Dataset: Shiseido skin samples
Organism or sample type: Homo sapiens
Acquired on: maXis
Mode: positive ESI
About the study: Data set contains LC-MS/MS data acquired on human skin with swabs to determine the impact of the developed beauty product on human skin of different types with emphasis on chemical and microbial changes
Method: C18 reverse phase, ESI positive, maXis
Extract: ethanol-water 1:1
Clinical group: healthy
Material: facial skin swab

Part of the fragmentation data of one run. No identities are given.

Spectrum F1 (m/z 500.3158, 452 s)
(114.1355 20)
(125.1302 17)
(133.0921 18)
(144.0738 23)
(177.1093 23)
(178.1179 24)
(188.1012 37)
(189.0452 25)
(210.1123 39)
(223.1666 19)
(233.0621 20)
(239.1527 22)
(351.1476 16)
(388.7679 19)
(391.1790 16)
(419.2310 17)
(456.9302 20)
(470.8302 23)
(494.7878 18)
(497.2910 29)
(497.9655 33)
(498.2974 37)
(498.3169 38)
(500.3129 100)

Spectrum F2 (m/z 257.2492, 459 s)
(107.0841 99)
(156.9840 99)
(166.9813 13)
(192.8702 61)
(199.9836 100)
(234.9729 48)
(239.1415 53)
(251.9243 54)

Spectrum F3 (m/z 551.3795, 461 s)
(89.0597 100)
(97.1014 37)
(113.0584 33)
(115.9657 29)
(117.0899 53)
(131.0675 27)
(133.0883 86)
(164.1046 37)
(169.1924 27)
(175.1000 28)
(177.1078 81)
(221.1504 65)
(243.1166 28)
(254.1479 52)
(264.2736 30)
(269.2835 59)
(271.1867 29)
(283.1834 28)
(311.2915 43)
(313.3047 57)
(322.2404 41)
(327.2070 41)
(328.9626 27)
(331.1793 29)
(333.1949 47)
(342.2730 30)
(357.3416 32)
(377.2176 54)
(418.7159 31)
(518.3394 28)
(536.9841 44)
(537.9976 38)
(547.8560 39)
(551.3734 46)

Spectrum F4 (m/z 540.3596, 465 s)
(89.0601 85)
(119.0840 35)
(133.0864 47)
(164.9960 76)
(183.9960 47)
(194.1044 29)
(206.1973 40)
(261.1443 49)
(262.8510 18)
(266.2518 55)
(272.0290 41)
(285.2593 22)
(286.2074 18)
(286.2417 17)
(311.3016 100)
(324.9742 29)
(356.0731 57)
(418.1932 43)
(421.7707 48)
(446.3513 19)
(480.2656 39)
(483.3508 67)
(497.3358 49)
(513.2893 51)
(516.5082 41)
(537.8417 58)
(538.3375 67)
(540.3534 49)

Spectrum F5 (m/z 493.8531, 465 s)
(85.0959 34)
(89.0608 100)
(117.0903 34)
(133.0940 35)
(177.1130 77)
(218.0983 40)
(223.1650 26)
(265.1675 19)
(267.2626 20)
(285.1796 27)
(289.1566 22)
(303.1262 19)
(311.2876 37)
(331.1912 47)
(333.1872 40)
(373.0478 27)
(373.2138 38)
(374.2097 36)
(374.7123 30)
(377.2232 37)
(420.2229 27)
(424.4027 30)
(437.2378 22)
(444.3055 21)
(469.2764 35)
(471.8192 29)
(479.2539 20)
(486.3600 39)
(493.8497 30)

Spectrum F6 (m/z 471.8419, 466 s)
(86.1136 20)
(89.0622 44)
(90.0672 37)
(97.1008 24)
(127.1532 21)
(129.0899 23)
(133.0833 100)
(177.1141 28)
(180.9832 20)
(194.9767 28)
(210.1136 32)
(225.2591 21)
(232.1355 33)
(233.0682 18)
(269.2079 33)
(287.1502 21)
(289.1595 32)
(307.1163 18)
(333.1858 24)
(337.1602 28)
(351.1980 19)
(351.6917 22)
(357.3268 22)
(366.2600 28)
(391.2000 19)
(413.2872 24)
(463.3279 69)
(469.7809 23)

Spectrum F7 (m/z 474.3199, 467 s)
(89.0622 28)
(122.0342 6)
(189.1108 5)
(217.1534 8)
(226.2596 6)
(227.2057 6)
(239.1543 6)
(265.1684 6)
(322.8670 6)
(333.1715 4)
(351.7058 13)
(364.1800 5)
(377.2227 6)
(403.2184 4)
(408.9507 8)
(415.1259 4)
(427.9739 7)
(437.2320 7)
(438.2418 4)
(440.9897 5)
(455.3798 6)
(459.2988 4)
(463.3186 6)
(463.8300 6)
(471.2612 6)
(472.2540 6)
(474.3189 100)

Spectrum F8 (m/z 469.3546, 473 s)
(198.9941 12)
(223.1068 6)
(233.8975 7)
(284.8168 8)
(285.1276 3)
(309.2115 9)
(314.3127 7)
(314.7457 10)
(321.8108 6)
(332.8274 10)
(407.3178 6)
(467.3404 3)
(469.3490 100)

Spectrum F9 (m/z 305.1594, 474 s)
(131.0691 9)
(146.0384 3)
(173.0717 10)
(189.1576 8)
(211.0902 14)
(241.0676 2)
(262.8280 9)
(269.8247 3)
(296.8325 20)
(305.1561 100)

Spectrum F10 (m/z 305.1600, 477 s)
(80.9482 10)
(170.0310 10)
(176.0635 7)
(260.8956 4)
(281.8925 3)
(283.9001 8)
(286.8230 9)
(305.1595 100)

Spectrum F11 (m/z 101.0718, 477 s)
(101.0696 100)
(101.5066 23)

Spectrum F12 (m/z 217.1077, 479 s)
(80.1807 4)
(127.1120 3)
(177.1102 15)
(217.1103 100)
